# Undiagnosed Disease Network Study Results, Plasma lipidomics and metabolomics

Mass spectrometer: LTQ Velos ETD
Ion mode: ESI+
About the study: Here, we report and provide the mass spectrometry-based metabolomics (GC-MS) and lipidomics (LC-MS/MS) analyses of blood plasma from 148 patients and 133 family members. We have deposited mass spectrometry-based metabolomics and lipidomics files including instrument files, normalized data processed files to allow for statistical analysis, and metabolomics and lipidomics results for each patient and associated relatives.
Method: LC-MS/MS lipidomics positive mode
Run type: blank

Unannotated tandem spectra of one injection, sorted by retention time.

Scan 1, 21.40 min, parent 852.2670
283.158 35
343.106 26
355.108 33
356.126 44
357.048 82
371.170 49
372.161 48
373.164 98
374.214 37
375.225 27
431.172 52
432.196 39
445.086 25
446.266 48
447.107 100
448.173 55
449.213 47
521.181 25

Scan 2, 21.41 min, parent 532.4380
472.352 5
497.345 16
513.871 6
514.601 24
515.433 100

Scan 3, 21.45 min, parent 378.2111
97.116 21
99.074 43
101.136 18
111.078 16
113.124 23
115.103 32
123.083 18
141.077 26
157.065 28
195.205 17
248.170 27
318.139 42
320.320 11
342.036 12
343.247 38
359.312 26
360.244 100
361.176 82

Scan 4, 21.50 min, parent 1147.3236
341.220 14
341.954 21
355.182 36
356.154 34
429.156 43
430.430 16
445.234 41
446.318 22
503.345 10
519.487 13
520.254 13
577.285 25
683.429 10
705.438 11
1043.454 9
1110.899 32
1112.050 100
1112.767 25

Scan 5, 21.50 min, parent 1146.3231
280.921 8
341.267 7
355.093 42
371.248 6
429.129 55
445.062 6
503.213 13
577.348 7
682.615 5
799.831 5
873.041 6
983.302 9
1033.704 4
1056.538 9
1108.892 4
1110.369 12
1111.302 100

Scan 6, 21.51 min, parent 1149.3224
270.938 5
280.971 11
342.293 21
344.095 7
355.081 62
356.808 8
361.225 12
372.128 13
429.342 12
430.153 24
505.217 20
506.190 7
578.252 8
768.192 10
857.362 20
876.570 8
1098.101 9
1114.359 100

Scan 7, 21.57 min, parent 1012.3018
281.148 20
299.037 5
341.040 14
355.149 33
356.175 18
371.084 15
429.121 46
430.224 52
445.198 18
446.189 8
503.149 53
504.271 43
519.273 6
953.307 8
962.482 7
963.120 10
964.249 100
978.387 35

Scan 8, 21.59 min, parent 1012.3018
281.050 29
299.043 10
341.102 15
355.059 53
371.128 17
429.086 100
445.263 22
503.097 90
519.265 10
725.181 7
741.301 7
947.235 7
961.596 11
962.692 30
963.360 76
976.400 6
977.357 30
993.977 7

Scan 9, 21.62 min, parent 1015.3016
281.015 23
355.178 17
357.215 21
358.359 14
429.055 20
430.048 19
431.162 34
447.178 10
503.257 18
504.268 34
505.377 22
506.318 18
521.286 11
963.751 13
965.155 22
966.352 100
980.305 43
998.021 13

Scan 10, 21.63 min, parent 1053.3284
247.100 15
534.145 35
672.488 18
701.605 17
719.525 16
891.967 50
921.894 16
933.744 28
947.759 15
966.045 100
975.691 22
996.254 31
996.887 27
1009.894 17
1013.416 15
1036.163 39
1036.989 28
1037.972 23

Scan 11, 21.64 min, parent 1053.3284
283.247 18
756.952 23
770.574 17
799.561 18
831.201 19
890.973 26
893.153 24
921.838 20
923.599 16
965.207 100
968.385 15
979.281 46
990.501 22
993.934 24
995.343 35
1009.207 25
1035.000 34
1035.917 62

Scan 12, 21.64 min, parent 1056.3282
583.497 34
710.627 35
730.521 35
771.929 49
835.442 38
882.354 43
894.253 100
900.119 47
912.947 44
967.201 49
968.233 79
971.708 72
977.427 36
995.679 64
1020.369 40
1021.282 33
1038.219 73
1039.082 56

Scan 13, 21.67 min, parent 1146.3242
429.338 34
432.325 23
793.367 30
864.155 30
879.618 28
975.380 33
1018.050 28
1031.378 23
1043.384 37
1059.043 91
1059.652 27
1065.465 26
1086.827 38
1089.659 28
1111.299 100
1112.411 59
1126.445 26
1128.929 29

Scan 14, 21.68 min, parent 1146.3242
642.392 27
689.255 29
761.689 32
786.014 38
789.008 27
876.697 32
905.358 31
932.550 45
957.659 44
976.427 32
1027.924 41
1085.929 83
1087.801 41
1101.117 44
1111.563 78
1128.325 100
1128.973 36
1131.368 61

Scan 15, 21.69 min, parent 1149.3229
255.299 52
309.332 53
419.261 46
548.354 48
593.576 47
807.446 48
879.537 41
893.826 43
915.666 46
933.950 43
994.429 68
1037.750 60
1060.767 57
1074.821 42
1089.334 72
1101.357 52
1114.396 42
1131.875 100

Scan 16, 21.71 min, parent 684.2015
149.045 33
167.055 5
207.032 6
221.084 48
223.063 8
225.043 34
239.095 18
266.999 7
281.051 17
285.009 22
299.061 18
341.017 96
355.070 77
359.028 100
400.984 17
418.995 7
429.088 46
475.003 9

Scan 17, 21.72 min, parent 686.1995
149.045 60
221.084 75
225.043 56
239.094 30
281.050 22
285.009 30
341.017 97
342.017 57
343.015 93
355.069 72
356.070 45
357.067 72
359.028 100
360.028 61
361.026 98
429.088 32
430.089 30
431.086 54

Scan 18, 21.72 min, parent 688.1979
149.045 54
221.084 47
223.080 39
225.043 39
341.017 40
342.017 44
343.015 97
344.015 45
356.070 41
357.067 78
358.068 40
359.030 46
360.028 51
361.026 100
362.026 51
363.023 30
431.087 34
432.087 30

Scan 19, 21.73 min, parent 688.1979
341.053 5
342.064 7
343.081 13
344.051 6
345.123 4
355.126 8
356.144 11
357.143 21
358.115 11
359.100 8
429.214 21
430.234 42
431.172 100
432.131 77
433.103 61

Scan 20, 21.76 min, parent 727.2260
181.164 34
353.294 36
356.145 33
397.253 34
412.879 45
481.450 74
489.183 61
491.299 26
521.180 31
565.294 32
567.366 51
587.688 37
639.597 31
642.640 29
653.279 28
667.330 45
697.543 30
709.693 100

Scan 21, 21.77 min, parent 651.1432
207.111 11
221.004 83
239.191 7
267.185 8
281.010 10
295.153 26
355.088 99
429.054 55
489.192 100
493.377 10
521.570 9
563.055 39
591.422 19
593.280 10
594.374 7
608.751 9
632.731 25
633.644 30

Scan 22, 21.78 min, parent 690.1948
149.045 47
151.041 36
221.084 37
223.080 60
227.039 35
343.015 86
344.015 66
345.012 89
346.013 34
357.067 61
358.069 61
359.065 69
361.026 95
362.026 85
363.023 100
364.024 37
432.085 31
433.084 52

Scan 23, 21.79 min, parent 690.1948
343.033 8
344.057 7
345.012 11
357.120 14
358.079 13
359.119 16
360.031 7
361.102 6
430.236 11
431.117 40
432.128 56
433.118 100
434.127 47
435.111 42

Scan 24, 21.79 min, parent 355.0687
267.021 100
269.021 9
285.062 45
339.005 7

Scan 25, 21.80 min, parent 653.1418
221.084 100
295.219 33
323.227 27
355.228 39
356.109 32
357.200 50
395.322 21
397.195 36
429.189 45
431.265 47
490.231 21
491.131 55
565.326 23
593.608 35
609.721 27
634.436 43
635.568 81
636.542 41

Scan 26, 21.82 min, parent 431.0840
311.339 5
341.083 18
342.101 27
343.054 100
360.068 4
361.000 22

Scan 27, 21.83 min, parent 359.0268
143.080 9
155.126 14
175.163 9
205.128 8
217.054 16
239.271 11
255.254 8
268.016 10
269.033 53
270.095 79
271.125 32
287.070 17
288.162 17
288.875 10
298.671 21
299.286 33
341.350 100
342.377 24

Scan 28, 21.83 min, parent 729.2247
222.868 71
222.882 92
258.814 80
285.981 86
351.436 86
404.022 96
471.790 98
600.092 94
723.088 100

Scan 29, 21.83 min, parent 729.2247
253.233 14
441.422 23
455.419 18
456.498 15
499.395 16
565.589 20
566.505 25
599.394 24
641.303 22
650.446 11
668.579 16
669.458 30
693.576 16
694.596 12
697.391 12
710.922 39
711.726 100
716.155 22

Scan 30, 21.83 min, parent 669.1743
283.262 100
284.267 13
311.294 91
312.297 19

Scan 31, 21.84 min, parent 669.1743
283.295 98
284.289 18
311.291 100
312.369 25
369.352 5
423.356 4
481.251 8
497.565 4
539.438 9
581.462 6
595.436 5
608.496 6
609.472 5
611.640 4
633.516 6
650.767 10
651.641 19

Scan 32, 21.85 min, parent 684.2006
147.065 5
149.045 33
167.055 6
221.084 47
223.063 7
225.043 34
239.094 19
266.999 6
281.050 17
285.009 23
299.061 16
341.017 93
355.069 76
359.028 100
400.984 16
418.995 7
429.088 42
475.003 8

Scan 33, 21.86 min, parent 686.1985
149.045 67
221.084 69
223.080 28
225.043 44
239.094 26
285.009 23
299.061 23
341.017 91
342.018 55
343.015 92
355.069 64
356.070 41
357.067 77
359.027 98
360.028 48
361.025 100
429.088 26
431.086 53

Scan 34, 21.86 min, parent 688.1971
342.048 5
343.063 13
344.111 4
345.013 6
355.163 6
356.131 7
357.218 17
358.142 9
359.094 8
429.223 15
430.135 25
431.140 100
432.122 54
433.136 83

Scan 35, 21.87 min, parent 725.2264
271.305 35
365.308 34
383.327 29
407.374 24
421.761 29
437.344 35
449.428 37
483.334 23
535.434 29
595.348 31
621.677 26
637.387 24
665.543 65
666.985 76
706.681 55
707.535 100
708.583 49
716.102 29

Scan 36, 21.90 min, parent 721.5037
283.305 26
477.404 20
479.471 21
533.419 17
561.346 14
575.472 17
591.393 52
633.563 24
636.609 15
647.533 18
660.722 24
661.627 93
663.496 37
685.514 21
694.775 39
702.921 30
703.739 100
704.728 33

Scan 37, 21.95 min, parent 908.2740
149.044 23
221.085 10
223.063 13
235.827 8
267.001 10
281.050 26
283.262 25
285.009 30
299.062 34
311.292 13
341.017 41
355.069 100
359.027 38
429.090 13
568.658 8
711.061 8
730.919 17
731.923 20

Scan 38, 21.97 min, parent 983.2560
149.044 21
223.062 29
225.043 20
266.999 15
281.050 48
285.009 39
286.010 14
299.060 41
300.065 15
301.054 13
341.018 36
342.020 19
343.012 11
355.069 100
356.070 45
357.069 48
359.026 32
360.028 17

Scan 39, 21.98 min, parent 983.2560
149.045 15
223.063 34
225.043 17
281.050 42
282.049 14
284.270 7
285.009 54
286.011 14
299.060 45
300.063 22
341.017 33
342.017 16
355.069 100
356.070 60
359.027 46
360.027 18
371.096 9
429.082 9

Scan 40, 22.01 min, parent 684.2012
149.045 34
167.055 6
207.032 7
221.084 48
223.063 8
225.043 34
239.094 19
266.998 7
281.050 18
285.009 23
299.061 18
341.017 96
355.069 77
359.028 100
400.984 16
418.994 6
429.088 46
475.001 8

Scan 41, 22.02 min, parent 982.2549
149.044 10
170.863 5
223.063 17
225.042 18
281.051 39
283.264 7
285.009 33
299.061 41
312.298 5
341.016 35
355.069 100
359.027 39
415.033 8
429.089 13
487.660 6
581.785 5
709.947 5
978.789 5

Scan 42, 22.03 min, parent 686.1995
149.045 75
221.084 69
223.080 24
225.043 57
239.094 28
285.009 29
341.017 90
342.018 56
343.015 93
355.069 56
356.070 35
357.067 59
359.028 95
360.027 57
361.026 100
402.983 27
429.088 25
431.085 40

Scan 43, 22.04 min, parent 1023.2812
309.296 18
619.414 18
663.425 22
665.671 22
758.974 19
767.740 19
831.105 34
835.597 25
934.939 42
949.030 26
963.302 37
963.944 34
975.589 18
987.733 30
991.994 18
993.728 18
1005.084 100
1005.964 37

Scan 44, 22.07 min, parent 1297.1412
1175.223 16
1249.343 23
1261.834 4
1263.208 100
1265.141 17

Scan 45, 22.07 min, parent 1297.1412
1174.131 18
1248.225 26
1262.138 100
1262.899 4
1264.167 15

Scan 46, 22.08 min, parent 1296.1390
1173.088 18
1247.054 24
1261.109 100
1263.118 13

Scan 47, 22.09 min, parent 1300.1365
1176.261 4
1177.139 14
1251.162 20
1265.083 100
1267.234 12

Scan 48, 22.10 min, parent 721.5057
95.085 57
118.890 30
123.041 42
133.130 26
197.079 34
211.094 29
271.954 34
283.263 100
327.666 31
383.036 30
464.305 43
468.173 31
479.252 30

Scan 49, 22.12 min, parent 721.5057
283.333 19
465.413 50
477.312 18
491.425 21
493.426 20
533.353 18
591.424 49
633.492 24
647.389 18
661.500 100
662.906 19
663.519 38
677.647 27
685.527 28
694.603 30
703.078 64
703.822 97
704.691 27

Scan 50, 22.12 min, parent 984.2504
102.048 19
176.876 18
223.063 31
281.052 35
285.008 34
287.004 16
299.061 20
322.809 19
355.068 100
356.068 32
357.068 34
359.025 33
427.899 19
502.066 17
584.299 18
594.298 17
605.973 20
666.695 17

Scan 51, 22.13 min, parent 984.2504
269.019 32
281.030 45
282.000 26
283.039 23
299.000 26
340.978 59
355.114 100
356.092 74
357.090 53
371.164 74
372.128 52
373.135 43
429.124 57
430.176 28
445.176 71
446.088 50
447.137 41
965.978 35

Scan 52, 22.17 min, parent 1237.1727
1027.196 7
1100.328 8
1101.281 36
1114.341 6
1115.249 26
1131.170 5
1188.748 16
1189.388 82
1203.230 100
1204.400 5
1205.272 19
1220.426 7
1221.451 15

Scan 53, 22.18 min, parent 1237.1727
1012.124 4
1026.250 7
1099.529 8
1100.352 38
1113.613 7
1114.288 20
1188.211 99
1202.202 100
1203.403 6
1204.322 21
1220.253 12

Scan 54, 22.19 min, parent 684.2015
147.065 6
149.045 39
167.055 7
221.084 49
223.063 8
225.043 37
239.094 20
266.999 8
281.050 18
285.009 28
299.061 18
341.017 96
355.069 65
359.028 100
400.984 20
418.995 8
429.088 28
475.002 7

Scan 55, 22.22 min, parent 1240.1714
1029.068 7
1102.072 6
1103.150 39
1117.057 29
1133.168 6
1190.341 17
1191.171 100
1204.370 21
1205.222 61
1206.429 6
1207.259 30
1223.007 18

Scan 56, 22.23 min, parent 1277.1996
735.714 19
737.598 22
805.705 20
857.766 17
948.523 23
965.848 17
975.825 22
990.704 25
1087.506 25
1116.239 34
1131.330 25
1205.291 17
1218.419 33
1220.360 23
1222.804 33
1225.130 30
1242.620 19
1260.339 100

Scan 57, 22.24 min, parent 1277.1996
863.957 30
871.519 19
921.014 29
933.838 21
959.774 19
1101.313 36
1161.026 25
1187.605 23
1189.168 100
1192.314 25
1217.136 56
1218.159 27
1219.139 48
1229.686 22
1241.396 48
1242.395 38
1258.930 33
1260.012 99

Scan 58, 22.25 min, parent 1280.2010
562.212 8
677.174 7
887.269 10
979.718 9
991.713 9
1025.731 8
1045.720 11
1067.215 8
1114.160 10
1159.611 9
1164.921 8
1192.275 13
1195.172 8
1205.929 8
1220.091 12
1243.993 8
1262.057 29
1280.195 100

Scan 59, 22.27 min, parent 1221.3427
281.177 9
299.037 5
325.194 6
345.185 6
355.255 24
356.135 12
357.108 16
361.117 5
417.077 7
429.221 9
430.399 30
431.119 10
503.281 19
505.239 26
1171.349 6
1178.544 8
1187.187 100
1187.980 8

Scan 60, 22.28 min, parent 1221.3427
281.202 9
295.171 4
341.135 11
355.237 6
356.247 19
369.212 5
429.102 5
430.262 7
445.205 5
503.220 28
504.193 14
1034.048 11
1180.242 4
1185.132 7
1186.443 100

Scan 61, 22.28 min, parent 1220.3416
281.193 4
355.129 42
371.290 12
429.159 33
445.318 12
503.205 43
651.214 7
724.944 5
963.420 5
1014.595 6
1026.982 5
1146.243 4
1160.160 5
1162.329 7
1163.961 5
1183.231 5
1184.256 14
1185.389 100

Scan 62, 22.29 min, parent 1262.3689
669.118 8
840.111 21
859.664 8
907.060 8
953.237 7
971.408 11
987.721 10
1041.321 25
1101.095 58
1173.305 13
1174.120 57
1175.130 100
1175.751 8
1177.170 28
1193.968 11
1213.886 17
1245.375 33
1247.141 20

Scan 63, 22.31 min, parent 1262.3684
443.256 18
610.188 21
697.073 13
832.276 13
1012.207 10
1072.909 15
1100.288 17
1143.972 9
1158.319 4
1166.152 4
1173.113 8
1174.192 100
1194.152 12
1202.343 14
1204.432 6
1226.996 27
1244.457 16

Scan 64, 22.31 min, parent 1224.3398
285.159 7
328.963 7
355.224 17
355.847 12
372.131 12
373.157 16
374.300 9
504.175 30
505.345 11
520.710 7
891.481 10
1067.914 7
1173.502 10
1187.695 13
1188.783 56
1189.531 100
1190.201 12
1206.031 10

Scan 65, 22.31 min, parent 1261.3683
401.087 8
515.347 7
562.543 5
728.430 7
761.772 6
817.300 13
913.974 10
1039.322 8
1043.689 14
1084.984 9
1099.390 17
1109.175 21
1163.457 7
1173.155 100
1174.382 8
1186.795 5
1201.055 5
1202.214 11

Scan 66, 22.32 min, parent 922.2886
149.045 12
223.063 13
225.042 9
266.998 10
281.050 24
285.009 35
299.061 23
341.017 32
355.069 100
359.028 36
371.101 5
415.035 4
429.088 11

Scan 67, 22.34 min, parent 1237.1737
1027.212 6
1100.250 9
1101.278 31
1115.179 49
1130.436 9
1131.270 60
1188.329 16
1189.247 100
1190.006 4
1203.228 47
1204.545 12
1205.296 14
1220.380 13
1221.384 33

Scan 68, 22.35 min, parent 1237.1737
1012.031 6
1026.019 13
1099.150 8
1100.071 46
1113.321 9
1114.201 36
1129.562 26
1130.275 50
1187.326 18
1188.138 100
1202.156 54
1203.923 26
1219.595 13
1220.243 29

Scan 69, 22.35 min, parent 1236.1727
1025.179 10
1099.152 44
1113.154 41
1129.138 57
1187.224 100
1201.133 41
1202.621 10
1203.340 15
1218.590 14
1219.279 26

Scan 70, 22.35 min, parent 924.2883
149.045 15
223.064 14
225.043 15
266.997 10
281.050 29
282.053 11
285.009 43
286.009 12
299.062 27
341.017 40
342.018 12
343.014 14
355.070 100
356.069 50
357.067 58
359.027 42
360.029 21
361.025 14

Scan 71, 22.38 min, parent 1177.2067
686.027 4
820.109 7
953.201 6
966.366 5
967.416 17
1041.158 52
1054.392 7
1055.214 25
1071.244 7
1117.880 6
1128.657 29
1129.303 100
1143.373 6
1145.266 33
1159.255 6
1160.499 17
1161.423 28

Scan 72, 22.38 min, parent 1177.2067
951.333 4
952.233 7
966.309 14
1040.185 50
1054.318 22
1069.420 4
1070.313 10
1128.255 100
1143.627 7
1144.459 13
1160.101 34
1160.924 6
1177.210 13

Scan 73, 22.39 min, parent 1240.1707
1029.227 8
1102.419 11
1103.313 27
1115.070 5
1116.362 8
1117.237 32
1131.464 14
1132.550 11
1133.258 55
1191.127 100
1191.960 5
1205.243 54
1206.442 13
1207.402 18
1223.223 44

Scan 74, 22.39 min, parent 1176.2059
817.293 5
951.216 5
965.227 13
1039.334 38
1053.376 22
1069.305 8
1088.065 11
1127.225 100
1141.477 9
1142.725 7
1143.402 22
1144.440 4
1158.464 11
1159.365 31
